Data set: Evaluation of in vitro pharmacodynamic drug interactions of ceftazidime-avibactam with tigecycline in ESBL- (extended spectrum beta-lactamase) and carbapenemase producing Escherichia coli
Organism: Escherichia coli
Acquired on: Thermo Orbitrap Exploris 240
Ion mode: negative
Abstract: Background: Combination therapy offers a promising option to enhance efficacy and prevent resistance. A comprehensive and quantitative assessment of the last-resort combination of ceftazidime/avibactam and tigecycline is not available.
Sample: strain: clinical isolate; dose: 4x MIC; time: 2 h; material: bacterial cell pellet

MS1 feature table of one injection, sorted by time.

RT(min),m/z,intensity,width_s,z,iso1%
1.53,200.0580,2.5e5,6,-,-
1.53,97.0045,1.9e5,6,-,-
1.53,239.1292,1.8e5,5,-,-
1.53,64.0068,1.7e5,5,-,-
1.53,176.0579,1.6e5,4,-,-
1.53,189.0420,1.5e5,13,-,-
1.53,227.0689,1.3e5,12,-,-
1.53,174.0675,1.1e5,18,-,-
1.53,185.0471,1.1e5,12,-,-
1.53,138.0311,1.1e5,7,-,-
1.53,177.0420,1.0e5,12,-,-
1.53,65.0218,9.7e4,6,-,-
1.54,717.4712,1.8e6,5,1,44
1.54,79.9438,1.4e6,3,-,-
1.54,249.1134,1.1e6,5,1,14
1.54,759.5178,4.7e5,6,1,44
1.54,82.8345,4.7e5,4,-,-
1.54,761.5337,4.4e5,4,1,54
1.54,80.0554,4.0e5,4,-,-
1.54,700.9881,3.8e5,19,-,-
1.54,771.5180,2.9e5,5,1,48
1.54,279.1604,2.3e5,4,-,-
1.54,83.1700,2.2e5,4,-,-
1.54,355.1956,2.0e5,6,-,-
1.54,85.9492,2.0e5,3,-,-
1.54,295.1552,1.9e5,5,-,-
1.54,743.4871,1.8e5,6,-,-
1.54,168.1032,1.6e5,3,-,-
1.54,82.9460,1.5e5,4,-,-
1.54,715.0037,1.4e5,13,-,-
1.54,699.4790,1.4e5,14,-,-
1.54,281.1220,9.3e4,3,-,-
1.54,381.2324,8.0e4,4,-,-
1.54,281.1429,7.1e4,4,-,-
1.55,116.9287,2.1e6,9,-,-
1.55,691.4554,1.7e6,5,1,40
1.55,255.1240,1.4e6,5,1,16
1.55,100.9993,8.2e5,4,-,-
1.55,722.5053,4.1e5,4,1,27
1.55,185.1186,3.9e5,6,-,-
1.55,341.1797,3.0e5,5,-,-
1.55,705.4712,2.4e5,4,1,47
1.55,229.0844,2.1e5,4,-,-
1.55,141.0923,2.1e5,3,-,-
1.55,707.4884,1.7e5,4,-,-
1.55,277.1447,1.4e5,6,-,-
1.55,85.0044,1.1e5,16,-,-
1.56,213.0896,1.4e6,4,-,-
1.56,225.0896,9.0e5,3,-,-
1.56,198.0787,8.1e5,4,-,-
1.56,252.1005,6.8e5,3,-,-
1.56,237.0896,5.9e5,2,-,-
1.56,158.0474,4.2e5,6,-,-
1.56,183.0678,4.2e5,4,-,-
1.56,227.1053,3.7e5,3,-,-
1.56,223.0740,3.7e5,4,-,-
1.56,185.0834,3.6e5,5,-,-
1.56,266.1161,3.3e5,3,-,-
1.56,190.0737,3.2e5,4,-,-
1.56,201.0896,3.2e5,3,-,-
1.56,170.0475,3.0e5,14,-,-
1.56,199.0740,2.9e5,4,-,-
1.56,187.0740,2.9e5,4,-,-
1.56,238.0847,2.2e5,4,-,-
1.56,731.4867,2.1e5,5,1,45
1.56,249.0896,1.4e5,15,-,-
1.56,172.0711,1.1e5,16,-,-
1.56,186.0423,1.0e5,12,-,-
1.56,203.0577,9.3e4,8,-,-
1.57,108.0205,8.0e5,4,-,-
1.57,327.1640,4.8e5,3,-,-
1.57,665.4400,4.6e5,4,1,46
1.57,735.4821,3.8e5,3,-,-
1.57,761.4974,3.1e5,3,-,-
1.57,789.5287,3.1e5,3,1,46
1.57,391.1803,2.2e5,3,-,-
1.57,159.0315,2.0e5,14,-,-
1.57,309.1750,1.4e5,4,-,-
1.57,239.9703,1.3e5,17,-,-
1.57,66.0116,1.1e5,3,-,-
1.57,719.7506,7.8e4,3,-,-
1.58,269.1397,1.6e6,2,-,-
1.58,200.9996,6.0e5,3,-,-
1.58,763.5128,4.4e5,3,-,-
1.58,273.1346,3.2e5,3,-,-
1.58,285.1346,3.0e5,4,-,-
1.58,845.6576,3.0e5,3,-,-
1.58,217.0142,2.6e5,2,-,-
1.58,241.1448,2.6e5,9,-,-
1.58,215.1655,1.9e5,8,-,-
1.58,211.1342,1.6e5,6,-,-
1.58,237.0805,1.6e5,2,-,-
1.58,309.1240,1.2e5,4,-,-
1.58,243.1603,1.0e5,6,-,-
1.58,285.2075,8.5e4,7,-,-
1.59,112.9858,2.1e6,2,-,-
1.59,870.5263,1.9e6,2,1,42
1.59,213.9641,1.6e6,2,-,-
1.59,116.9347,1.6e6,2,-,-
1.59,131.0365,1.6e6,4,-,-
1.59,842.4948,1.5e6,2,1,43
1.59,459.2063,1.4e6,2,-,-
1.59,76.5000,1.3e6,2,-,-
1.59,248.0803,1.2e6,3,-,-
1.59,187.1343,1.1e6,2,-,-
1.59,266.0746,1.1e6,2,-,-
1.59,433.7527,1.1e6,2,-,-
1.59,181.0179,9.7e5,2,-,-
1.59,194.9740,9.4e5,2,-,-
1.59,212.0060,9.2e5,2,-,-
1.59,277.1230,8.8e5,2,-,-
1.59,691.5107,8.6e5,2,1,20
1.59,728.5234,8.0e5,2,1,44
1.59,321.1379,7.7e5,2,-,-
1.59,227.1292,7.6e5,2,-,-
1.59,206.9600,6.5e5,2,-,-
1.59,200.0936,6.4e5,4,-,-
1.59,216.9945,6.4e5,2,-,-
1.59,377.1645,6.3e5,2,-,-
1.59,634.4454,6.2e5,4,-,-
1.59,495.2732,5.9e5,2,-,-
1.59,700.4872,5.7e5,18,-,-
1.59,130.9314,5.0e5,2,-,-
1.59,201.1499,4.9e5,4,-,-
1.59,149.9449,4.5e5,2,-,-
1.59,427.7528,4.4e5,2,-,-
1.59,450.7595,4.4e5,2,-,-
1.59,163.0767,4.2e5,2,-,-
1.59,674.4753,4.1e5,2,1,33
1.59,229.1447,3.9e5,2,-,-
1.59,138.0675,3.9e5,4,-,-
1.59,257.1397,3.6e5,4,-,-
1.59,313.0997,3.6e5,2,-,-
1.59,196.9722,3.5e5,2,-,-
1.59,449.2321,3.4e5,2,-,-
1.59,267.0909,3.2e5,2,-,-
1.59,79.3906,2.8e5,2,-,-
1.59,217.1447,2.8e5,2,-,-
1.59,79.6146,2.7e5,2,-,-
1.59,499.2374,2.7e5,2,-,-
1.59,463.2655,2.7e5,2,-,-
1.59,101.0246,2.6e5,6,-,-
1.59,76.6115,2.6e5,2,-,-
1.59,215.1291,2.5e5,2,-,-
1.59,202.0295,2.5e5,2,-,-
1.59,632.4296,2.4e5,2,-,-
1.59,275.1405,2.3e5,2,-,-
1.59,155.0717,2.3e5,2,-,-
1.59,237.1135,2.2e5,3,-,-
1.59,245.1399,2.2e5,2,-,-
1.59,201.1136,2.1e5,6,-,-
1.59,676.4917,2.0e5,2,-,-
1.59,730.5392,1.9e5,4,-,-
1.59,183.1393,1.9e5,4,-,-
1.59,712.4924,1.8e5,2,-,-
1.59,325.1665,1.8e5,4,-,-
1.59,199.0980,1.8e5,4,-,-
1.59,167.0378,1.8e5,9,-,-
1.59,213.1135,1.8e5,3,-,-
1.59,713.4945,1.6e5,22,2,76
1.59,461.2946,1.6e5,4,-,-
1.59,658.4446,1.6e5,3,-,-
1.59,98.0361,1.6e5,9,-,-
1.59,740.5237,1.4e5,2,-,-
1.59,329.2340,1.4e5,2,-,-
1.59,215.0930,1.4e5,3,-,-
1.59,225.1498,1.4e5,7,-,-
1.59,259.1189,1.2e5,3,-,-
1.59,221.0309,1.1e5,2,-,-
1.59,730.5042,1.0e5,2,-,-
1.59,243.1241,9.8e4,5,-,-
1.60,312.7314,1.9e6,2,-,-
1.60,221.8008,1.7e6,3,-,-
1.60,123.9023,1.6e6,3,-,-
1.60,85.0296,1.5e6,3,-,-
1.60,173.1186,1.1e6,2,-,-
1.60,177.0924,1.1e6,2,-,-
1.60,147.9468,1.1e6,3,-,-
1.60,251.0595,1.1e6,2,-,-
1.60,225.7961,9.0e5,3,-,-
1.60,464.2788,8.7e5,4,-,-
1.60,216.8304,8.2e5,2,-,-
1.60,447.7683,7.1e5,4,-,-
1.60,183.1029,6.9e5,2,-,-
1.60,169.0985,6.8e5,3,-,-
1.60,203.8692,5.9e5,2,-,-
1.60,125.9005,5.5e5,4,-,-
1.60,157.0873,3.9e5,4,-,-
1.60,356.1042,3.8e5,2,-,-
1.60,125.8992,3.6e5,3,-,-
1.60,199.1091,3.3e5,2,-,-
1.60,103.9569,3.0e5,2,-,-
1.60,241.0308,2.9e5,2,-,-
1.60,187.0978,2.7e5,3,-,-
1.60,169.0873,2.6e5,4,-,-
1.60,127.0767,2.4e5,3,-,-
1.60,134.0474,2.4e5,4,-,-
1.60,340.1190,2.1e5,2,-,-
1.60,127.8975,2.0e5,3,-,-
1.60,143.0716,1.8e5,6,-,-
1.60,492.2736,1.7e5,2,-,-
1.60,71.0139,1.5e5,13,-,-
1.60,136.8631,1.2e5,6,-,-
1.60,732.5181,8.1e4,3,-,-
1.60,641.0907,7.8e4,218,-,-
1.61,223.7986,1.7e6,2,-,-
1.61,101.0609,1.6e6,24,-,-
1.61,233.0934,1.9e5,2,-,-
1.61,180.9570,1.8e5,3,-,-
1.61,158.8712,1.5e5,2,-,-
1.61,584.2729,1.2e5,5,1,32
1.62,87.0452,6.0e5,9,-,-
1.62,241.0834,3.0e5,4,-,-
1.62,277.0599,2.1e5,2,-,-
1.62,155.0828,1.2e5,2,-,-
1.62,208.0158,8.6e4,3,-,-
1.62,389.2917,7.8e4,12,-,-
1.64,134.8948,4.6e5,3,-,-
1.65,424.2479,5.0e5,6,-,-
1.65,199.0073,2.2e5,3,-,-
1.66,249.1359,1.7e6,3,1,12
1.66,181.9920,1.0e5,6,-,-
1.66,285.1127,1.0e5,3,-,-
1.66,137.0246,9.4e4,5,-,-
1.66,196.0713,7.3e4,4,-,-
1.67,163.0403,6.3e5,3,-,-
1.67,136.8919,1.6e5,8,-,-
1.67,93.0347,1.0e5,6,-,-
1.68,173.8293,1.1e5,63,-,-
1.69,171.8320,2.5e5,6,-,-
1.69,91.0554,1.6e5,5,-,-
1.70,164.0437,8.2e4,5,-,-
1.70,225.1135,7.3e4,5,-,-
1.71,167.8369,9.1e5,12,-,-
1.71,133.9919,6.6e5,4,-,-
1.71,112.0171,3.8e5,3,-,-
1.71,245.0295,3.4e5,3,-,-
1.71,186.1138,2.9e5,6,-,-
1.71,312.1725,7.2e4,6,-,-
1.72,107.0365,2.5e5,4,-,-
1.72,193.0233,1.2e5,3,-,-
1.72,208.9187,1.0e5,4,-,-
1.72,163.0628,9.4e4,4,-,-
1.72,165.0196,7.4e4,6,-,-
1.73,65.0146,2.0e6,7,-,-
1.73,107.0446,1.8e5,4,-,-
1.73,133.0522,1.3e5,4,-,-
1.73,159.0681,1.2e5,2,-,-
1.73,66.0099,1.0e5,4,-,-
1.73,138.0675,7.5e4,6,-,-
1.74,171.8321,3.0e5,58,-,-
1.74,136.8634,2.1e5,4,-,-
1.75,145.0522,2.7e5,4,-,-
1.75,132.0569,2.4e5,4,-,-
1.75,130.0413,2.0e5,4,-,-
1.75,131.0365,1.7e5,2,-,-
1.75,157.0523,1.7e5,4,-,-
1.75,148.0519,1.3e5,4,-,-
1.75,147.0678,9.5e4,4,-,-
1.76,285.1458,7.6e4,7,-,-
1.77,160.9358,1.1e5,23,-,-
1.77,145.0872,7.6e4,16,-,-
1.77,265.0114,7.5e4,4,-,-
1.79,155.8744,2.9e5,4,-,-
1.79,157.8726,1.1e5,3,-,-
1.81,181.0179,7.5e4,4,-,-
1.82,141.0171,1.1e6,14,-,-
1.83,233.1046,1.3e5,6,-,-
1.84,132.8680,9.2e5,6,-,-
1.84,166.0512,8.1e4,8,-,-
1.85,271.1666,1.3e5,9,1,18
1.86,106.0412,1.8e6,2,-,-
1.86,171.0124,5.1e5,4,1,7
1.87,263.0442,1.7e5,4,1,8
1.89,203.0353,1.3e6,3,1,12
1.89,132.8681,1.1e6,4,-,-
1.89,134.8651,5.0e5,116,-,-
1.89,100.9338,1.2e5,7,-,-
1.89,130.9444,9.1e4,6,-,-
1.90,253.2175,8.9e5,143,1,17
1.90,111.0202,5.7e5,4,-,-
1.90,134.8663,2.9e5,130,-,-
1.90,136.8634,2.7e5,9,-,-
1.90,202.0273,1.9e5,4,-,-
1.92,106.0412,1.9e6,2,1,11
1.93,111.0202,5.3e5,4,-,-
1.93,109.0409,4.1e5,3,-,-
1.93,145.0522,2.3e5,3,-,-
1.93,124.0518,2.2e5,3,-,-
1.93,107.0365,2.1e5,3,-,-
1.93,132.0569,1.9e5,3,-,-
1.93,130.0413,1.5e5,3,-,-
1.93,92.0255,1.3e5,3,-,-
1.93,171.0680,1.3e5,3,-,-
1.93,157.0523,1.3e5,3,-,-
1.93,118.0413,1.2e5,3,-,-
1.93,133.0522,1.1e5,3,-,-
1.93,159.0680,1.1e5,2,-,-
1.93,163.0628,1.0e5,3,-,-
1.93,65.9986,8.8e4,3,-,-
1.93,121.0521,8.6e4,3,-,-
1.93,148.0519,8.6e4,3,-,-
1.93,123.0566,8.5e4,3,-,-
1.93,186.0789,8.3e4,3,-,-
1.93,147.0679,7.3e4,3,-,-
1.93,136.0518,7.3e4,3,-,-
1.95,342.2404,4.0e5,8,1,20
1.95,208.9348,2.3e5,55,-,-
1.95,286.9122,9.0e4,55,-,-
1.96,378.2173,3.0e5,8,1,18
1.97,405.2363,2.2e5,8,-,-
1.97,210.9319,8.8e4,44,-,-
1.97,378.1623,7.6e4,21,1,20
1.98,61.0182,2.1e6,4,-,-
1.98,167.8369,8.2e5,16,-,-
1.98,232.9249,1.3e5,60,-,-
2.00,376.1653,2.3e5,40,-,-
2.00,328.1690,8.7e4,31,1,22
2.00,147.0124,7.6e4,6,-,-
2.01,194.9061,3.2e5,65,-,-
2.04,141.0171,1.2e6,13,-,-
2.04,169.8339,7.7e5,63,-,-
2.05,171.0679,1.1e5,3,-,-
2.05,157.0522,9.0e4,3,-,-
2.06,320.0739,1.6e5,5,-,-
2.07,141.0171,1.2e6,4,-,-
2.07,293.0549,1.5e5,5,1,13
2.10,167.8370,7.5e5,8,-,-
2.10,65.0146,4.4e5,15,-,-
2.12,124.9916,1.1e6,2,-,-
2.12,194.8559,1.0e5,47,-,-
2.13,196.8532,7.2e4,25,-,-
2.14,136.8634,2.3e5,15,-,-
2.14,417.1999,1.5e5,7,-,-
2.15,180.9238,2.2e5,52,-,-
2.15,390.1810,1.2e5,8,1,16
2.15,248.0803,1.1e5,14,2,33
2.16,61.0182,2.1e6,2,-,-
2.16,466.1871,2.3e5,4,1,19
2.16,480.2027,2.0e5,4,1,20
2.16,96.9602,1.5e5,4,-,-
2.16,354.2041,1.1e5,8,1,19
2.17,209.9693,2.2e5,4,-,-
2.17,182.9218,9.8e4,22,-,-
2.17,419.1753,7.4e4,4,-,-
2.21,132.0569,8.8e4,2,-,-
2.21,145.0523,8.3e4,2,-,-
2.21,163.0628,8.2e4,4,-,-
2.21,165.0229,8.2e4,7,-,-
2.21,120.0569,7.6e4,2,-,-
2.21,107.0446,7.5e4,2,-,-
2.22,115.0402,1.3e6,3,-,-
2.22,167.8370,7.8e5,4,-,-
2.22,203.9398,1.0e5,4,-,-
2.22,157.0523,8.5e4,4,-,-
2.24,126.9531,3.6e5,4,-,-
2.24,171.0680,1.4e5,4,-,-
2.24,186.0788,1.1e5,5,-,-
2.24,194.9740,7.4e4,3,-,-
2.25,116.0436,7.6e4,6,-,-
2.27,132.8681,7.9e5,4,-,-
2.28,167.8369,6.7e5,14,-,-
2.29,115.0402,1.2e6,3,-,-
2.30,197.0431,2.0e5,9,1,7
2.31,61.0182,2.1e6,5,-,-
2.31,136.8634,2.3e5,6,-,-
2.32,134.0474,1.1e6,8,1,5
2.33,61.0182,2.1e6,3,-,-
2.33,231.9459,1.3e5,8,-,-
2.34,233.9437,8.3e4,8,-,-
2.36,243.1716,1.7e5,11,1,14
2.37,131.0715,3.7e5,4,1,8
2.38,61.0182,2.1e6,3,-,-
2.40,106.0412,1.7e6,3,1,6
2.40,65.0146,4.5e5,3,-,-
2.40,145.0523,1.1e5,3,-,-
2.40,157.0522,7.3e4,3,-,-
2.41,131.0716,3.8e5,5,-,-
2.41,136.8634,2.1e5,8,-,-
2.41,82.9542,1.6e5,2,-,-
2.43,302.0665,5.5e5,8,1,10
2.43,326.1110,3.6e5,7,1,13
2.44,65.0146,3.7e5,3,-,-
2.44,329.0856,2.4e5,8,1,12
2.44,266.0897,1.2e5,8,-,-
2.45,82.9542,5.9e5,4,-,-
2.45,131.0716,3.2e5,11,-,-
2.45,84.9513,1.7e5,4,-,-
2.47,107.0365,1.0e5,3,-,-
2.47,132.0569,8.7e4,3,-,-
2.47,107.0446,8.0e4,3,-,-
2.47,145.0523,7.8e4,3,-,-
2.48,141.0171,1.2e6,15,-,-
2.49,192.0530,8.0e4,7,-,-
2.51,132.8680,8.9e5,25,-,-
2.51,136.8634,2.1e5,14,-,-
2.53,135.0314,6.6e5,18,-,-
2.53,167.8369,5.8e5,3,-,-
2.53,80.9653,8.6e4,5,-,-
2.54,133.9919,1.2e6,4,1,3
